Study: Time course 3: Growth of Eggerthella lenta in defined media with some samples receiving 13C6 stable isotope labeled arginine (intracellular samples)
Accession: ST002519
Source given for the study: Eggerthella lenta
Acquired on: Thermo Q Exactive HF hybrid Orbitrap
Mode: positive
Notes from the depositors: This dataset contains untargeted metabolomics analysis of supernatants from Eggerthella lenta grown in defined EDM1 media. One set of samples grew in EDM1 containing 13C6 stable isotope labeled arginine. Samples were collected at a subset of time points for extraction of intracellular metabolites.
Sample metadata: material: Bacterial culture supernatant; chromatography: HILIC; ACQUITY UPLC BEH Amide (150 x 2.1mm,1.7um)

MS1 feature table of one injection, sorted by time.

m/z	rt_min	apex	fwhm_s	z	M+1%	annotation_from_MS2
74.097	5.50	1.3e7	3	-	-
121.065	5.51	3.1e6	4	1	7	C8H9O+
113.964	5.51	1.7e6	19	-	-
138.092	5.51	1.0e6	4	1	7	C8H12NO+
98.512	5.55	1.2e6	2	-	-
72.081	5.55	8.4e5	5	-	-
141.959	5.56	1.2e7	4	-	-
74.097	5.57	1.4e7	2	-	-
98.512	5.57	1.0e6	4	-	-
86.097	5.60	9.5e5	9	-	-	C5H12N+
77.039	5.60	6.1e5	3	-	-
158.027	5.61	6.2e6	5	-	-
74.097	5.65	1.3e7	4	1	5
60.064	5.65	4.0e5	44	-	-
77.039	5.66	6.4e5	6	-	-
158.027	5.68	6.4e6	8	-	-
144.982	5.69	1.0e7	23	-	-
146.981	5.69	4.8e6	22	-	-
116.071	5.69	1.0e6	26	-	-	C5H9NO2 [M+H]+
92.037	5.72	4.1e5	35	-	-
141.959	5.73	9.1e6	13	-	-
241.204	5.74	6.0e5	4	2	26
74.097	5.76	1.3e7	8	1	4
97.969	5.78	1.7e6	3	-	-
86.097	5.78	9.9e5	11	-	-
77.039	5.78	6.7e5	9	-	-
72.081	5.78	8.0e5	8	-	-
134.118	5.79	1.1e6	6	1	7	C6H16NO2+
103.956	5.80	9.0e5	5	-	-
97.969	5.81	1.3e6	3	-	-
118.065	5.89	3.9e6	4	-	-
87.092	5.89	1.3e6	10	-	-	C4H11N2+
235.119	5.89	9.7e5	3	1	11	Cyclo(his-pro), C11H14N4O2 [M+H]+
72.081	5.89	7.6e5	3	-	-
132.102	5.94	2.2e6	2	-	-	C6H14NO2+
144.982	5.96	8.8e6	8	-	-
158.027	5.96	7.1e6	10	-	-
141.959	5.96	6.7e6	8	-	-
118.065	5.96	4.1e6	5	-	-
146.980	5.96	3.8e6	8	-	-
